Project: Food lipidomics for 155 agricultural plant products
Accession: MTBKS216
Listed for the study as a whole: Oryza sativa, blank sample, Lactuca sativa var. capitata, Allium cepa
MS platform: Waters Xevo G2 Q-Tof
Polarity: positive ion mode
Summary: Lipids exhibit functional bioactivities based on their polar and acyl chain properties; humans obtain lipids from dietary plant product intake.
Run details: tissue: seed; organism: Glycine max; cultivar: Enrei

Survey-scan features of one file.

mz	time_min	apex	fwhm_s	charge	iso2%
255.1620	0.25	9.9e2	4	-	-
309.1448	0.25	9.8e2	4	-	-
163.0591	0.25	7.6e2	5	-	-
170.0878	0.25	6.9e2	7	-	-
285.1702	0.25	5.7e2	5	-	-
235.1343	0.25	5.6e2	8	-	-
134.1184	0.27	1.6e3	6	-	-
241.0824	0.27	1.1e3	5	-	-
145.0502	0.27	1.0e3	4	-	-
267.1574	0.27	9.0e2	10	-	-
239.0695	0.27	8.9e2	4	-	-
266.1566	0.27	8.1e2	4	-	-
113.0667	0.27	7.0e2	7	-	-
135.1025	0.29	1.5e3	5	-	-
205.0873	0.29	1.4e3	13	-	-
132.1028	0.29	1.2e3	6	-	-
258.1304	0.29	9.6e2	10	-	-
217.0733	0.29	9.5e2	6	-	-
188.0716	0.29	9.2e2	6	-	-
137.0958	0.29	7.8e2	11	-	-
173.0821	0.29	6.3e2	4	-	-
121.1032	0.29	6.2e2	9	-	-
193.1454	0.31	1.8e3	8	-	-
251.1854	0.31	1.8e3	10	-	-
167.1079	0.31	1.6e3	14	-	-
205.1007	0.31	1.3e3	7	-	-
209.1168	0.31	1.1e3	19	-	-
143.1094	0.31	9.8e2	5	-	-
175.1169	0.31	9.2e2	7	-	-
237.1478	0.31	6.1e2	6	-	-
475.1235	0.33	1.6e3	6	-	-
181.1214	0.33	1.5e3	8	-	-
156.0693	0.33	1.2e3	6	-	-
273.0757	0.33	1.0e3	10	-	-
141.0928	0.33	9.8e2	15	-	-
187.0940	0.33	8.4e2	8	-	-
459.1238	0.33	7.2e2	4	-	-
225.1525	0.33	7.1e2	7	-	-
245.1362	0.33	6.6e2	10	-	-
127.0764	0.33	6.4e2	15	-	-
173.1198	0.33	6.3e2	13	-	-
269.1739	0.34	1.3e3	7	-	-
200.1635	0.34	9.9e2	5	-	-
234.1366	0.34	8.3e2	5	-	-
181.0857	0.34	7.4e2	6	-	-
151.1128	0.34	6.7e2	9	-	-
286.1661	0.34	6.2e2	6	-	-
163.1337	0.36	2.1e3	6	-	-
171.1015	0.36	1.8e3	9	-	-
213.1130	0.36	1.6e3	16	-	-
185.1182	0.36	1.2e3	17	-	-
274.1667	0.36	8.9e2	16	-	-
195.0976	0.36	6.9e2	9	-	-
227.1643	0.37	1.3e3	6	-	-
209.1525	0.37	9.0e2	8	-	-
235.1597	0.37	7.8e2	4	-	-
141.0897	0.37	6.9e2	6	-	-
109.1023	0.37	5.9e2	9	-	-
199.1001	0.37	5.8e2	6	-	-
244.1567	0.39	7.5e2	7	-	-
221.1561	0.39	6.0e2	12	-	-
226.1754	0.40	1.4e3	5	-	-
157.0873	0.40	1.4e3	9	-	-
246.1693	0.40	1.3e3	6	-	-
163.0754	0.40	1.0e3	5	-	-
244.1517	0.40	8.5e2	5	-	-
139.0766	0.40	7.8e2	20	-	-
318.1871	0.40	7.1e2	8	1	-
291.1968	0.40	6.7e2	8	-	-
187.1320	0.40	6.0e2	9	-	-
225.1475	0.41	1.4e3	5	-	-
199.1323	0.41	6.9e2	13	-	-
293.1926	0.41	5.5e2	9	-	-
244.1915	0.42	1.0e3	7	-	-
275.2016	0.42	9.6e2	4	-	-
269.2433	0.42	8.5e2	3	-	-
239.1266	0.43	1.2e3	8	-	-
190.9589	0.43	1.2e3	14	-	-
153.0917	0.43	9.6e2	16	-	-
229.1087	0.43	8.5e2	5	-	-
187.0971	0.43	8.3e2	4	-	-
262.1635	0.43	7.7e2	9	-	-
201.1139	0.43	7.5e2	4	-	-
199.0962	0.43	6.1e2	2	-	-
211.1333	0.43	2.2e3	44	-	-
253.1439	0.43	1.2e3	9	-	-
225.1106	0.43	1.0e3	10	-	-
391.2865	0.43	8.0e2	2	-	-
183.1390	0.43	7.4e2	9	-	-
255.1965	0.43	7.1e2	5	-	-
251.1841	0.43	6.2e2	1	-	-
185.0859	0.43	5.6e2	5	-	-
241.1456	0.43	1.2e3	17	-	-
129.1020	0.43	6.1e2	6	-	-
229.1439	0.44	1.6e3	27	-	-
127.0726	0.44	6.7e2	4	-	-
167.0708	0.44	6.7e2	4	-	-
151.0780	0.44	5.6e2	2	-	-
197.1143	0.44	1.1e3	1	-	-
205.0855	0.44	1.1e3	7	-	-
